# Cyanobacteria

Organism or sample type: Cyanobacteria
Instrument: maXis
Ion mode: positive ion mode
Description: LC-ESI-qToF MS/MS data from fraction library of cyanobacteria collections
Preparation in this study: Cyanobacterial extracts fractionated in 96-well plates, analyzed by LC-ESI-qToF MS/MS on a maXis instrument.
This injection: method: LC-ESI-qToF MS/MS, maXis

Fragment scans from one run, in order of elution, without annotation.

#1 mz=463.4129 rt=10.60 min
> 184.8853 76
> 214.2382 66
> 215.2561 66
> 226.9519 100
> 242.2746 75
> 267.0952 98
> 270.3120 59
> 276.1747 64
> 299.1549 59
> 393.3640 59
> 394.2211 78
> 400.2187 66
> 438.5088 66
> 440.3195 76
> 461.3797 54

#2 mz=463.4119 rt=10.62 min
> 70.0045 10
> 132.9740 10
> 137.0719 14
> 139.0668 10
> 177.0833 8
> 226.9522 8
> 228.9108 10
> 242.2954 16
> 260.9378 10
> 305.9608 11
> 379.9873 10
> 392.9771 11
> 425.3306 14
> 439.8391 8
> 457.7920 11
> 461.2521 9
> 461.3889 8
> 463.4128 100

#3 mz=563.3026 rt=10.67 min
> 158.9664 1
> 226.9507 3
> 362.9278 2
> 425.3552 1
> 430.9152 2
> 433.2008 2
> 434.1995 1
> 434.2444 2
> 435.2569 5
> 436.2603 1
> 447.2153 4
> 448.2206 1
> 448.2606 1
> 449.2244 1
> 461.2344 1
> 461.2954 1
> 462.2357 1
> 463.2849 1
> 474.2484 1
> 489.2596 1
> 495.4108 1
> 497.3947 1
> 507.2723 1
> 508.2776 1
> 517.2606 1
> 532.3442 1
> 534.2653 1
> 535.2962 5
> 536.2714 2
> 536.3005 2
> 537.3088 1
> 547.2642 1
> 560.3846 1
> 561.3883 1
> 561.4271 1
> 563.3020 100

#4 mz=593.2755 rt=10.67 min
> 106.9515 7
> 177.1098 7
> 220.9434 8
> 226.9506 7
> 324.8670 9
> 368.8921 7
> 388.8495 7
> 397.3370 7
> 406.2413 7
> 421.2453 7
> 449.2668 12
> 454.8498 7
> 456.3069 7
> 456.8390 12
> 489.2300 10
> 489.9302 8
> 495.5545 7
> 501.2089 7
> 503.2400 35
> 504.2489 45
> 505.2353 12
> 524.8167 13
> 529.4551 7
> 549.2821 18
> 549.6059 8
> 550.2813 9
> 558.1730 9
> 568.2953 10
> 575.5010 9
> 589.4339 8
> 590.4572 15
> 590.7219 9
> 591.3937 13
> 591.5157 7
> 591.6425 8
> 593.2770 100

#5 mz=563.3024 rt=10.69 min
> 158.9641 4
> 226.9531 5
> 245.1261 3
> 281.3086 2
> 294.9372 5
> 316.2465 3
> 352.8400 2
> 362.9271 6
> 386.0876 3
> 430.9129 5
> 433.2044 5
> 433.2349 4
> 434.2400 4
> 435.2538 10
> 436.2511 3
> 447.2175 5
> 448.2225 2
> 461.2336 7
> 462.2330 4
> 482.5314 2
> 489.2646 4
> 490.2700 3
> 494.3239 2
> 507.2780 4
> 508.2766 4
> 517.2460 3
> 518.2589 4
> 520.2453 2
> 534.2635 5
> 535.2748 13
> 535.3019 13
> 536.3102 12
> 537.2775 3
> 560.4399 3
> 561.3904 3
> 563.3018 100

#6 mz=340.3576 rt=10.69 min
> 114.0920 4
> 135.1124 4
> 136.1207 7
> 219.2134 4
> 251.2339 5
> 321.3182 9
> 334.0964 4
> 338.3419 31
> 340.3569 100

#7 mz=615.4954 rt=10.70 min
> 184.8868 3
> 199.1498 6
> 226.9563 6
> 235.1379 4
> 259.1055 4
> 267.1279 5
> 293.1680 4
> 298.1989 4
> 329.8789 5
> 379.9159 5
> 414.7785 4
> 443.3235 4
> 503.8210 5
> 578.2507 3
> 583.3350 5
> 592.8093 4
> 608.5384 3
> 613.4494 3
> 615.4949 100

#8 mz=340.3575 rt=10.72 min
> 88.0728 2
> 100.1177 2
> 109.1009 2
> 111.1163 2
> 123.1160 2
> 128.1098 2
> 135.1171 3
> 139.1092 2
> 149.1261 2
> 156.1409 2
> 159.1194 2
> 170.1526 2
> 177.1656 2
> 191.1759 2
> 202.9795 2
> 205.1915 2
> 205.9934 2
> 209.1937 2
> 239.2383 2
> 240.2303 2
> 252.8738 3
> 254.2430 4
> 269.2563 3
> 297.9756 2
> 304.3211 4
> 307.1879 3
> 321.3176 7
> 322.3315 3
> 324.2838 2
> 325.1964 2
> 332.4034 3
> 338.1102 2
> 338.2566 2
> 338.3398 19
> 338.7875 3
> 340.3578 100

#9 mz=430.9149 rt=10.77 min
> 158.9660 20
> 220.1546 5
> 226.9527 100
> 227.9499 7
> 294.9327 8
> 313.1539 5
> 320.8721 4
> 362.9311 5
> 363.1469 4
> 399.2801 5
> 410.3804 4
> 428.2960 6
> 429.3115 6
> 429.3711 16

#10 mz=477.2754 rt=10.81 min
> 120.9899 34
> 135.0015 41
> 158.9667 22
> 172.1107 36
> 173.1174 28
> 226.9632 33
> 228.2664 48
> 256.2910 30
> 284.2910 28
> 340.1923 27
> 373.2788 25
> 410.8523 31
> 439.1306 35
> 441.7663 30
> 457.3202 27
> 474.3389 30
> 474.4689 27
> 475.1064 25
> 475.3247 100
> 475.4128 28

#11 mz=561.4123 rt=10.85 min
> 136.1158 7
> 177.1070 9
> 219.0989 100
> 220.1011 13
> 220.1393 6
> 226.9521 8
> 242.9214 6
> 254.2837 6
> 277.2039 6
> 292.2855 6
> 303.7435 6
> 309.1473 7
> 322.2165 7
> 362.9222 7
> 365.3110 6
> 421.2518 7
> 433.2070 12
> 435.2621 6
> 461.2479 10
> 468.8528 6
> 474.8102 7
> 475.2483 7
> 507.2793 6
> 525.8293 6
> 527.3274 7
> 529.3357 8
> 534.2582 8
> 535.2668 6
> 535.3177 8
> 558.4304 11
> 558.4940 9
> 559.2853 6
> 559.3765 26
> 559.4230 7
> 559.4559 9
> 561.4083 34

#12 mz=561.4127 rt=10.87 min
> 219.0992 100
> 220.1026 14
> 221.1079 5
> 226.9500 7
> 435.7536 4
> 559.3820 16
> 559.5086 4
> 561.4152 29

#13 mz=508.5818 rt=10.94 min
> 162.9379 1
> 226.2018 1
> 226.9498 2
> 256.2986 4
> 257.2984 1
> 264.2339 1
> 270.3185 3
> 270.9865 2
> 277.1711 2
> 279.2012 1
> 294.9493 1
> 306.8955 4
> 308.8932 2
> 365.3342 1
> 370.9018 2
> 371.1677 2
> 374.9567 2
> 375.9015 2
> 395.3451 4
> 397.3570 3
> 440.1440 2
> 441.2953 3
> 466.3743 1
> 469.7977 2
> 471.4426 1
> 474.3121 2
> 476.3224 2
> 485.3639 2
> 487.9939 2
> 505.3848 2
> 506.5353 2
> 506.6729 2
> 508.5808 100

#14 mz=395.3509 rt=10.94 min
> 158.9671 12
> 165.1634 5
> 203.1920 5
> 226.9451 5
> 286.3143 5
> 295.1989 6
> 361.3867 9
> 393.2084 8
> 393.3651 10
> 395.3479 100

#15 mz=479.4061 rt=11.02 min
> 102.9755 30
> 132.0827 23
> 166.1625 26
> 174.1032 20
> 227.2628 23
> 228.2720 34
> 230.2429 21
> 237.0727 20
> 254.2853 54
> 256.2556 31
> 256.2996 20
> 258.2788 43
> 271.2061 25
> 282.3141 22
> 285.8195 21
> 322.6565 23
> 352.3876 20
> 358.7941 23
> 381.2961 25
> 400.9636 22
> 441.2971 17
> 463.5076 21
> 464.4935 15
> 476.3124 15
> 476.4037 26
> 476.7922 44
> 477.3932 18
> 477.8384 22
> 479.4050 100

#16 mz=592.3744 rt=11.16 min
> 117.0555 7
> 158.9640 7
> 182.8938 6
> 184.8894 16
> 197.1133 6
> 205.1490 6
> 226.9510 5
> 235.1342 6
> 252.8845 14
> 254.2813 6
> 273.1439 7
> 314.1515 12
> 314.1938 6
> 336.1316 21
> 337.1363 5
> 338.1370 5
> 345.2697 6
> 352.1603 5
> 353.0535 6
> 385.1735 6
> 397.0404 7
> 423.8756 5
> 456.8411 16
> 494.5644 6
> 497.7421 6
> 503.2410 5
> 507.8637 5
> 518.4135 6
> 523.2418 5
> 528.8657 7
> 589.4081 5
> 589.4489 12
> 590.4516 9
> 590.4870 5
> 590.5443 6
> 592.3748 100

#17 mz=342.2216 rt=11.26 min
> 95.0864 5
> 127.1502 5
> 144.1470 4
> 176.9591 5
> 184.8858 4
> 225.0123 5
> 243.2478 5
> 244.8397 4
> 300.1647 4
> 324.2856 7
> 326.1915 4
> 336.3377 5
> 340.3575 100
> 342.2206 4

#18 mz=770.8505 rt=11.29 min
> 57.9782 9
> 135.0523 12
> 158.9649 25
> 159.9692 9
> 178.0808 11
> 226.9519 83
> 227.9637 10
> 228.9553 20
> 236.1330 11
> 261.0153 10
> 294.0445 9
> 301.1862 9
> 301.2151 9
> 313.1431 10
> 337.1703 11
> 362.9262 36
> 370.2393 11
> 430.9154 74
> 447.9241 10
> 473.0650 11
> 494.5594 10
> 495.5815 17
> 498.8984 100
> 499.9164 9
> 522.6633 10
> 553.4300 10
> 555.8439 9
> 566.8902 40
> 568.8908 12
> 634.8680 38
> 687.4658 12
> 688.8426 12
> 702.8592 22
> 705.6756 13
> 767.5298 10
> 768.7652 10

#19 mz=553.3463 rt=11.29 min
> 90.9785 5
> 184.8962 5
> 201.0869 5
> 205.1630 5
> 213.1502 5
> 226.2589 7
> 234.1401 5
> 254.2969 6
> 255.2979 6
> 271.1309 5
> 284.2875 6
> 295.1992 5
> 299.3307 5
> 330.2514 5
> 339.2823 5
> 350.8092 6
> 362.9154 5
> 430.9070 5
> 441.1388 5
> 441.2205 9
> 464.5241 5
> 493.4792 5
> 493.5427 5
> 497.2804 100
> 498.2825 37
> 499.2854 11
> 510.5445 6
> 514.4238 6
> 516.2944 6
> 518.3429 6
> 528.4854 6
> 534.5475 5
> 550.4963 8
> 550.6219 7
> 551.3250 5
> 551.6339 5

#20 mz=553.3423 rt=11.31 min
> 441.2163 10
> 497.2782 100
> 498.2817 33
> 499.2816 8
> 550.4210 4
> 550.6231 11
> 551.6265 5
> 553.3421 7

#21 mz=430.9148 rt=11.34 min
> 158.9636 20
> 226.9516 100
> 227.9535 5
> 294.9383 9
> 303.1616 6
> 303.3106 7
> 346.3501 5
> 362.9390 7
> 388.8574 7
> 429.2517 6
> 429.3137 5

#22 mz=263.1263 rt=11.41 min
> 135.1055 6
> 151.8581 4
> 187.2254 6
> 189.2379 6
> 190.9777 5
> 219.0896 5
> 229.8414 5
> 239.8463 3
> 243.1482 6
> 251.7766 5
> 261.0289 6
> 261.0613 13
> 261.1324 31
> 263.1256 100

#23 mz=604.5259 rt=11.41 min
> 148.0004 8
> 158.9637 12
> 192.1093 7
> 193.0793 8
> 200.9462 10
> 226.9507 20
> 277.1811 8
> 282.3149 8
> 295.2332 7
> 328.1648 7
> 350.1439 16
> 351.1674 7
> 362.9244 8
> 369.8830 8
> 404.3064 9
> 417.2303 8
> 430.9135 13
> 463.2078 8
> 464.3479 8
> 489.0719 7
> 490.7812 8
> 504.4465 7
> 520.5743 10
> 532.8774 8
> 533.0153 8
> 561.3943 7
> 566.8944 9
> 601.4315 7
> 601.4799 7
> 602.4546 8
> 602.5527 8
> 602.6381 8
> 604.5313 100

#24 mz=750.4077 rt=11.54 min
> 133.1024 6
> 136.0554 5
> 158.9617 9
> 226.9535 14
> 242.9213 5
> 297.8169 5
> 298.9204 5
> 301.2166 5
> 304.2744 6
> 322.9707 7
> 324.9015 5
> 334.9403 6
> 369.1861 5
> 388.8606 5
> 409.2592 6
> 447.9009 6
> 449.1666 6
> 456.8764 5
> 494.5753 9
> 497.2833 5
> 515.3485 5
> 521.2162 6
> 532.8674 6
> 631.4499 7
> 685.4395 7
> 693.3408 12
> 694.3369 6
> 695.3464 7
> 709.3802 100
> 709.6556 6
> 710.3836 49
> 711.3824 57
> 712.3860 27
> 735.6625 5
> 746.8447 6
> 747.8446 7

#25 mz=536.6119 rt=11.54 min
> 144.0631 10
> 158.9635 8
> 160.9672 8
> 263.0347 8
> 270.3117 8
> 282.2769 7
> 282.3171 7
> 284.2922 5
> 318.7959 7
> 336.9284 7
> 352.8019 10
> 352.8318 8
> 450.5132 9
> 471.3427 9
> 471.7855 9
> 478.5240 9
> 488.7851 9
> 492.5532 11
> 493.5478 7
> 494.5353 9
> 494.5708 7
> 498.7935 10
> 504.2972 9
> 533.3383 7
> 533.4233 8
> 534.4492 6
> 534.5602 13
> 536.6104 100

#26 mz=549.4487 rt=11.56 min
> 83.8802 4
> 143.0336 4
> 157.1373 4
> 207.1756 4
> 210.1447 5
> 226.9577 7
> 243.9422 5
> 259.0319 4
> 268.9658 4
> 279.1895 5
> 311.2968 5
> 318.7255 4
> 337.2802 4
> 352.9336 4
> 375.3695 4
> 390.3700 5
> 398.4372 4
> 402.3840 4
> 403.3907 4
> 422.9865 6
> 463.4213 4
> 464.4083 4
> 475.3998 4
> 485.3380 4
> 497.2733 5
> 517.4256 6
> 519.8324 4
> 537.0208 5
> 546.3716 5
> 546.4348 6
> 546.5429 4
> 546.8851 4
> 547.4432 7
> 547.4495 15
> 547.8494 7
> 549.4485 100

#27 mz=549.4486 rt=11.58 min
> 125.1385 4
> 135.0502 4
> 151.1089 4
> 180.1534 4
> 207.1657 3
> 225.1858 3
> 226.9548 8
> 243.9429 7
> 254.2729 3
> 294.9330 4
> 336.7616 4
> 337.2673 5
> 382.3003 4
> 397.2865 5
> 397.3168 4
> 402.3925 4
> 412.3628 4
> 434.4099 5
> 448.3967 4
> 449.4003 3
> 475.3802 4
> 497.2832 4
> 508.5496 3
> 518.4410 4
> 519.3432 4
> 519.4355 9
> 528.5090 4
> 531.8636 3
> 539.2792 4
> 545.4067 4
> 547.0255 3
> 547.3528 7
> 547.4324 17
> 547.4937 4
> 547.8637 4
> 549.4500 100

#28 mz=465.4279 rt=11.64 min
> 128.1482 6
> 158.9649 25
> 189.1637 6
> 214.2495 6
> 226.9527 28
> 242.2993 7
> 261.0558 5
> 333.2777 6
> 352.8030 4
> 362.9259 6
> 399.0435 6
> 439.2878 7
> 463.2713 8
> 463.3698 6
> 463.4129 5
> 463.4469 6
> 465.4283 100

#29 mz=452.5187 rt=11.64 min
> 216.9175 7
> 228.1785 9
> 236.2365 7
> 242.2920 9
> 254.2424 7
> 256.3093 8
> 261.0202 6
> 280.2275 8
> 324.0768 6
> 340.9406 6
> 352.8018 6
> 382.2786 6
> 386.2706 6
> 388.1740 6
> 398.2377 8
> 452.5160 100

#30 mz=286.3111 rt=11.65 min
> 150.0971 9
> 163.1121 6
> 218.9253 11
> 268.3098 7
> 269.2916 7
> 284.3263 6
> 286.3102 100

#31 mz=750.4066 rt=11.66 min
> 709.3804 100
> 710.3838 49
> 711.3802 52
> 712.3821 18
> 713.3810 4

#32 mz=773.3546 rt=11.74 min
> 163.1110 7
> 202.2430 8
> 226.9509 100
> 228.9570 9
> 241.1632 10
> 251.1236 9
> 269.1357 7
> 279.1865 7
> 284.8181 7
> 294.8712 7
> 304.8901 7
> 360.9483 13
> 361.9532 10
> 362.9260 13
> 417.0128 45
> 418.0357 7
> 430.9153 24
> 431.9177 12
> 473.0777 29
> 474.0725 8
> 498.9054 26
> 499.8925 9
> 529.1351 7
> 532.3820 8
> 549.1093 11
> 566.8917 13
> 568.8706 7
> 605.5494 7
> 606.1569 8
> 634.8857 13
> 639.3820 7
> 702.8692 7
> 709.3925 7
> 770.8351 7
> 771.7362 8
> 773.3527 88

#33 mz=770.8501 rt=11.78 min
> 135.0522 10
> 147.1196 16
> 158.0716 9
> 158.9653 38
> 217.1143 10
> 226.9514 100
> 227.0108 9
> 227.9504 12
> 227.9714 10
> 244.9359 11
> 249.1245 10
> 265.9644 9
> 294.9388 11
> 345.1592 17
> 346.1622 10
> 360.9403 19
> 362.9239 56
> 362.9871 12
> 364.9236 13
> 401.2293 10
> 417.0098 14
> 418.9271 13
> 430.9142 88
> 473.0668 22
> 498.9013 73
> 499.8949 16
> 500.9077 10
> 536.7805 11
> 566.8860 64
> 576.0699 11
> 605.1617 14
> 634.7143 9
> 634.8770 33
> 635.8749 27
> 702.8591 21
> 770.8506 14

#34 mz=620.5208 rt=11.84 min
> 155.1823 4
> 194.0069 3
> 203.0673 3
> 226.0822 4
> 252.8769 3
> 253.1016 3
> 271.1963 3
> 282.3109 3
> 284.8144 3
> 311.2904 4
> 340.3571 4
> 341.3639 3
> 346.2537 3
> 351.1472 3
> 363.2679 4
> 415.3136 3
> 502.9010 3
> 523.5944 3
> 573.3933 3
> 583.4886 3
> 588.4365 3
> 593.3179 3
> 593.4780 3
> 602.5001 3
> 603.3566 3
> 603.5193 3
> 604.5011 3
> 605.4165 3
> 617.4125 4
> 617.4761 3
> 617.4919 4
> 617.5728 3
> 618.4873 5
> 618.5212 5
> 620.5225 100

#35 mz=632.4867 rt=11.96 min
> 122.0955 5
> 158.9646 16
> 159.9791 4
> 215.1422 4
> 226.9514 26
> 227.9526 4
> 228.9581 4
> 262.2158 4
> 268.0556 4
> 277.2175 4
> 291.1878 4
> 294.9375 8
> 322.2374 5
> 346.2572 6
> 362.8544 4
> 362.9251 26
> 365.3114 4
> 376.2491 15
> 377.2487 7
> 378.2562 4
> 392.3186 6
> 430.9153 26
> 431.9152 6
> 482.5136 4
> 498.9005 5
> 506.5987 5
> 536.5835 4
> 545.3497 4
> 566.9393 4
> 570.3755 4
> 573.4407 4
> 600.3632 5
> 629.4471 4
> 629.5242 7
> 629.5751 10
> 632.4831 100

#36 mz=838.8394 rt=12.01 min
> 158.8732 7
> 158.9615 17
> 226.9523 100
> 227.9471 10
> 294.9347 7
> 314.1717 7
> 360.9419 7
> 362.9288 21
> 366.9104 8
> 376.2484 6
> 430.9085 10
> 432.9287 6
> 437.4419 7
> 459.3343 7
> 463.9742 6
> 471.8094 6
> 475.1007 6
> 498.9189 6
> 522.3573 8
> 537.9193 6
> 543.0368 7
> 566.8860 33
> 567.8868 12
> 568.8928 7
> 570.4033 9
> 585.4315 8
> 586.4463 8
> 634.8655 13
> 634.9202 6
> 702.8654 26
> 703.9515 6
> 719.9467 7
> 730.3602 7
> 770.8535 16
> 836.5003 6
> 836.9570 9

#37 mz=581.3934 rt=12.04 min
> 137.0228 10
> 158.9709 5
> 180.0752 5
> 183.2109 5
> 226.9531 14
> 239.0788 8
> 242.0937 5
> 247.1082 5
> 268.2996 5
> 283.3221 7
> 306.8941 10
> 318.0002 5
> 328.2390 6
> 362.9297 11
> 365.3021 100
> 366.3090 24
> 367.3164 9
> 379.9119 10
> 421.8523 7
> 430.9131 5
> 447.8991 5
> 448.9134 5
> 480.5190 9
> 482.5363 6
> 483.5276 9
> 493.5531 6
> 502.4986 9
> 503.4910 5
> 504.4911 5
> 525.5051 5
> 536.5720 12
> 551.3235 5
> 577.8665 11
> 578.5815 12
> 579.4832 13
> 581.3911 29

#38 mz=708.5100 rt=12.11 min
> 136.1112 7
> 216.1357 7
> 226.9545 5
> 234.8925 6
> 300.7954 6
> 352.8955 6
> 369.1748 7
> 371.1583 8
> 386.7443 7
> 404.9344 6
> 425.4535 7
> 437.1533 5
> 439.1997 17
> 440.2005 9
> 494.1151 6
> 495.2638 100
> 496.2703 43
> 497.2639 5
> 498.2914 8
> 505.7430 7
> 512.4431 6
> 551.3297 50
> 552.3339 17
> 566.8866 7
> 573.3973 8
> 607.3910 24
> 608.3934 11
> 663.4519 77
> 664.4586 34
> 664.8505 7
> 665.4492 7
> 666.9225 6
> 688.4769 7
> 705.4567 10
> 706.4931 9
> 708.5078 81

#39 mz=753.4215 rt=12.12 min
> 158.9651 9
> 220.1304 5
> 226.9447 6
> 247.0928 5
> 247.8254 5
> 345.0543 5
> 362.9211 8
> 366.8114 5
> 367.2271 5
> 424.2638 5
> 428.2908 5
> 431.9066 5
> 437.1923 5
> 477.1942 6
> 494.3718 5
> 494.5798 5
> 593.6275 5
> 685.4341 100
> 685.5946 5
> 686.4386 29
> 687.4412 8
> 688.6429 5
> 695.3471 8
> 698.7178 6
> 703.4385 6
> 709.3802 27
> 709.4703 5
> 710.3786 29
> 711.3787 35
> 712.3825 19
> 712.4846 6
> 713.3978 6
> 749.5745 5
> 751.5268 9
> 751.6183 7
> 753.4159 16

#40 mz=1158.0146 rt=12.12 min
> 157.9864 5
> 205.0828 5
> 226.9507 13
> 311.9216 6
> 315.1851 6
> 362.9226 8
> 367.0402 5
> 400.9154 5
> 430.9181 9
> 437.1382 6
> 449.1710 5
> 494.4603 5
> 494.5649 100
> 495.0074 5
> 495.5674 21
> 496.5682 20
> 498.9054 11
> 498.9522 5
> 499.9168 5
> 500.1992 5
> 621.4062 5
> 654.5929 6
> 655.3264 5
> 656.2591 5
> 685.4344 18
> 686.4349 8
> 688.9980 5
> 809.8174 7
> 813.7642 6
> 833.4123 5
> 848.7834 5
> 861.6756 5
> 877.5516 5
> 1026.8296 5
> 1154.7291 5
> 1158.0159 7
